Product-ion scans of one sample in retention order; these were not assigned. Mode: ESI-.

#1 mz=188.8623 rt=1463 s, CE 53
strong (>30%): 61.988 142.870
medium (5-30%): 91.993 124.893 138.888

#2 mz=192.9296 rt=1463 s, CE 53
strong (>30%): 56.072 61.988 74.100 90.934 91.125 91.991 132.000 185.071

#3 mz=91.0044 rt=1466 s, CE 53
strong (>30%): 85.289

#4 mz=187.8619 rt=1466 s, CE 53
strong (>30%): 61.988 141.869 159.880
medium (5-30%): 187.862

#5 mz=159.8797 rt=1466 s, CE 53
strong (>30%): 61.988 141.869 159.880
medium (5-30%): 91.990 97.961

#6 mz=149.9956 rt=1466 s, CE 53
strong (>30%): 58.039 69.574 70.124 86.927 91.991 129.328

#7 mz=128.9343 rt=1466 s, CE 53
strong (>30%): 84.944
medium (5-30%): 51.907 60.156 60.891 103.583

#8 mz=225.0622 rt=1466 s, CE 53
strong (>30%): 61.988 87.926 104.929
medium (5-30%): 55.986 81.085 91.993

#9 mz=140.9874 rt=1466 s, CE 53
strong (>30%): 51.326 52.962 71.186 75.151 81.044 91.991 110.434 111.725 119.816 130.517

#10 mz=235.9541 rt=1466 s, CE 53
strong (>30%): 61.988
medium (5-30%): 76.449 78.628 92.515 103.337 108.196 130.667 153.954 196.146

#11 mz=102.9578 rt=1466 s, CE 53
strong (>30%): 50.122 50.676 55.641 59.014 60.575 62.040 73.815

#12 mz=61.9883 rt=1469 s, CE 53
strong (>30%): 61.988

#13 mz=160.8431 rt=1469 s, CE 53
strong (>30%): 160.843
weak (<5%): 59.014 71.100 91.992

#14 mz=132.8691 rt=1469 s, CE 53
strong (>30%): 68.996 132.869
medium (5-30%): 52.843 55.375 59.545 59.732 64.596 64.722 84.629 92.831 112.987

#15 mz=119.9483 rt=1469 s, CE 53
strong (>30%): 61.988
weak (<5%): 53.078 65.925 71.980 80.077 91.940 91.990

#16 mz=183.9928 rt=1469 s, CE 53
strong (>30%): 57.976 68.996 69.999
medium (5-30%): 55.964 91.992 112.987 113.990

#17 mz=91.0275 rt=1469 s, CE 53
strong (>30%): 51.212 65.128 65.867

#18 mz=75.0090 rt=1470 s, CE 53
strong (>30%): 75.009
medium (5-30%): 56.732 61.647 66.157

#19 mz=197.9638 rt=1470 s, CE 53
strong (>30%): 61.988
medium (5-30%): 66.153 70.333 78.863 91.990 110.901
weak (<5%): 50.589 71.662

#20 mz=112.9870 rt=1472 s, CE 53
strong (>30%): 68.996
weak (<5%): 112.987

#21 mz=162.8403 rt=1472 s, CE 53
strong (>30%): 162.840
medium (5-30%): 61.988
weak (<5%): 52.818 59.234 78.482

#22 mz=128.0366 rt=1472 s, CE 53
strong (>30%): 128.037
medium (5-30%): 50.797 52.542 64.191 102.825 116.460

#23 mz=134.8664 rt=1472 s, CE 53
strong (>30%): 65.015 89.025 92.026 134.867
medium (5-30%): 66.010 91.864

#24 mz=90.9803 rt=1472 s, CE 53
strong (>30%): 60.524

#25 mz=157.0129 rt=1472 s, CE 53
strong (>30%): 89.025 91.991
medium (5-30%): 55.999 72.090 116.152

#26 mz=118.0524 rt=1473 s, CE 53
strong (>30%): 74.025 91.903 91.991 118.053

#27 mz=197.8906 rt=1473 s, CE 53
strong (>30%): 61.988
medium (5-30%): 68.996 73.850 131.210 136.011 144.492

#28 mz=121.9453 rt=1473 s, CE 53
strong (>30%): 61.988
medium (5-30%): 69.901 79.917 94.031

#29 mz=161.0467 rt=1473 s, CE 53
strong (>30%): 56.085 64.985 95.080

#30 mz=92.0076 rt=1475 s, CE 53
strong (>30%): 51.747 58.968 60.926 62.558 64.383

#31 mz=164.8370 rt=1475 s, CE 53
strong (>30%): 164.837
medium (5-30%): 72.989 78.960 91.989 91.994 99.903

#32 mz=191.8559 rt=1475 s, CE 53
strong (>30%): 61.988 145.864 163.874
medium (5-30%): 91.991
weak (<5%): 59.057 63.993 69.929

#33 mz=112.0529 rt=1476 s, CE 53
strong (>30%): 112.053
medium (5-30%): 67.900 88.116 91.991

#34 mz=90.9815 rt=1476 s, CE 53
strong (>30%): 53.075 54.836 61.947 62.656 67.680 74.301 78.435 86.716

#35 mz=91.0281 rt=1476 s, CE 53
strong (>30%): 56.662 56.885 59.645 60.443

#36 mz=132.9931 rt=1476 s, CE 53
strong (>30%): 68.996
medium (5-30%): 82.886 84.926 120.060

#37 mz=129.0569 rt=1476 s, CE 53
strong (>30%): 84.944
medium (5-30%): 70.728 81.929 119.496

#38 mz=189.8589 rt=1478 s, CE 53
strong (>30%): 61.988 143.867 161.877
medium (5-30%): 189.859

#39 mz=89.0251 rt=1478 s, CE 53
strong (>30%): 89.025
weak (<5%): 56.964 64.369 85.262 87.010

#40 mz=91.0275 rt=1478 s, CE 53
strong (>30%): 52.060 66.023 71.053 85.955

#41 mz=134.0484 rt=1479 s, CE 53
strong (>30%): 107.038 134.049
medium (5-30%): 52.227 57.664 70.524 86.691 87.828 103.714

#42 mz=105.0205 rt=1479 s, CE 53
strong (>30%): 59.014
medium (5-30%): 63.939 74.057 102.886 105.021

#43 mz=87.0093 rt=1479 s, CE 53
strong (>30%): 54.566 66.428 81.417 87.009

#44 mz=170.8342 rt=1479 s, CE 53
strong (>30%): 52.000 62.185 69.123 75.250 87.483 122.209 123.228 126.208 126.882 141.467 148.504 170.835

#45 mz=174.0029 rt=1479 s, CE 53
strong (>30%): 61.988
medium (5-30%): 52.529 69.160 98.448 101.434 121.337 128.857 146.934 153.739

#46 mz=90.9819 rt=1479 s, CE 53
strong (>30%): 75.242

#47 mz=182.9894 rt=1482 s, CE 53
strong (>30%): 68.996
medium (5-30%): 112.987

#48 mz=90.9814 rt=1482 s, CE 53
strong (>30%): 57.647 80.421

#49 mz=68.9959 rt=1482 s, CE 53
strong (>30%): 56.580 65.915

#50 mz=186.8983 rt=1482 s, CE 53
strong (>30%): 61.988 122.896
medium (5-30%): 88.063 102.040 186.899
weak (<5%): 79.894

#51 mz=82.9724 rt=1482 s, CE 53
strong (>30%): 52.484 54.730 63.685 74.070

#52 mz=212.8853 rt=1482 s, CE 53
strong (>30%): 61.988 120.900
medium (5-30%): 91.990 184.903

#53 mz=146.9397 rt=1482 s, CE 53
strong (>30%): 61.988

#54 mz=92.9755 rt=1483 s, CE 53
strong (>30%): 65.014

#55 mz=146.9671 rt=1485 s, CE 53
strong (>30%): 61.988

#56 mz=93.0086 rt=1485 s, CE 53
strong (>30%): 66.107 93.010

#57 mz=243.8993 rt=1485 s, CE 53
strong (>30%): 61.988
weak (<5%): 56.019 89.927 179.800 243.901

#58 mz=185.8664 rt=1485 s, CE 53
strong (>30%): 61.988 139.874 157.885
medium (5-30%): 57.976 65.945

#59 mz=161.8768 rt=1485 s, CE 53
strong (>30%): 91.991 143.867 161.877
medium (5-30%): 53.049 59.911 147.033 148.857

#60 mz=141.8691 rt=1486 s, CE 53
strong (>30%): 50.124 70.173 74.479 91.992 140.323

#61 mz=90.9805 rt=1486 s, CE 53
strong (>30%): 50.553 62.038 69.471 70.110 85.985

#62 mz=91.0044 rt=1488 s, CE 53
strong (>30%): 76.470

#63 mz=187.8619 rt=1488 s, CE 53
strong (>30%): 61.988 141.869 159.880
medium (5-30%): 187.862

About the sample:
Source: Mus musculus
Mass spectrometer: Thermo Q Exactive Orbitrap
Preparation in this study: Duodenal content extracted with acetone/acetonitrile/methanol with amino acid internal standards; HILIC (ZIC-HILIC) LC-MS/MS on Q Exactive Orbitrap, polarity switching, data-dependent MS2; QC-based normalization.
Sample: time: 4 h after injection; material: duodenum intestinal content; treatment: vehicle (saline); chromatography: HILIC; Merck SeQuant ZIC-HILIC (150 x 2.1 mm, 5 µm); sample source: Intestinal content
Dataset: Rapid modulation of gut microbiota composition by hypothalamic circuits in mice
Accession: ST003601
